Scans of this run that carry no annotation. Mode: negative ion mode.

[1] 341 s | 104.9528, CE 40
92.9590,100  76.9643,51

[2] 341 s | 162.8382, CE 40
162.8383,100  147.0437,1  127.8698,1

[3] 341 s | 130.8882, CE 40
130.8882,100  102.9877,2  104.9848,1  80.0546,1

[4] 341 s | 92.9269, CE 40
92.9269,100  65.8125,3

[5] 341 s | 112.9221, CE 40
112.9220,100  102.9879,12  86.9923,6  52.2081,5  65.2624,4

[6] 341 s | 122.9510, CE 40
94.9558,100  61.9868,31  107.9294,20

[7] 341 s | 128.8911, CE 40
128.8911,100  102.9876,2  88.0391,1

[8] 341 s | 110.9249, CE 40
110.9249,100  82.1482,4  83.7747,4  83.7182,4

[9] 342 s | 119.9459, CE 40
61.9872,100  92.9588,54  76.9639,8  69.9317,4  85.0077,4

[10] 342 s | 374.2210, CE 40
374.2214,100  128.8907,44  303.0599,33  100.9258,28

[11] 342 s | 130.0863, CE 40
130.0862,100  102.9877,39  61.9871,8

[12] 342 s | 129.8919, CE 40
129.8918,100  102.9876,36

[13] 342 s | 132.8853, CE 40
132.8861,100  92.0246,4  99.9253,3

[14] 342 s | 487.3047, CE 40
487.3050,100  386.0716,9  175.9933,8  113.7540,8  56.6061,8  78.6659,7  110.4784,7  72.2259,6  71.4168,6

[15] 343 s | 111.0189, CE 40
111.0185,100  68.9949,14

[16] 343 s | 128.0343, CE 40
128.0342,100  96.9665,15

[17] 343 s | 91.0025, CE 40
80.1502,100  86.9181,75

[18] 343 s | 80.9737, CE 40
65.9908,100  63.6304,98

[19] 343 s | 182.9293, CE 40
61.9872,100  182.9294,51

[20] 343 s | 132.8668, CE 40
132.8660,100  99.9243,8  115.9195,5  92.0241,5  107.0347,3  77.9550,3

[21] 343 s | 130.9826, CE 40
102.9873,100  115.9193,48  85.0650,33  103.0015,22

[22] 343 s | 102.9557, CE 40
92.9584,100  76.9639,31

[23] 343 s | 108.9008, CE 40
108.9005,100  80.8829,75

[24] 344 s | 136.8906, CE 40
110.9249,100  94.9300,25  136.8910,21  61.9872,6

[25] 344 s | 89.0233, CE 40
89.0233,100  87.0075,3  71.0129,3

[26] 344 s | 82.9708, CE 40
50.9759,100  80.0957,81  65.0690,76  75.0328,76  70.0052,74

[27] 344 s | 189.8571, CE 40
143.8642,100  61.9872,22  161.8756,13  145.8623,12  189.8585,12  102.9476,11  144.8651,7  127.8693,5  71.0377,4

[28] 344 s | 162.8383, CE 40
162.8383,100  162.8890,1

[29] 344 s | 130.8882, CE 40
130.8882,100  102.9872,3  115.9192,1  61.9872,1

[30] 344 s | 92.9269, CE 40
92.9269,100  50.7293,4  51.5503,4  74.9485,4

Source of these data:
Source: Homo sapiens
Acquired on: Thermo Q Exactive HF-X Orbitrap
Preparation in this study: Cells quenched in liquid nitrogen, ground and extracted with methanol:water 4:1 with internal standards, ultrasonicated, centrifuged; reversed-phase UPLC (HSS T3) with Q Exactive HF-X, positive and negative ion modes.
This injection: genotype: non-targeting control shRNA; strain: SNU-668 Erastin-resistant; method: negative ion mode; material: gastric cancer cells; chromatography: Reversed phase; ACQUITY UPLC HSS T3 (100 x 2.1 mm, 1.8 µm)
Data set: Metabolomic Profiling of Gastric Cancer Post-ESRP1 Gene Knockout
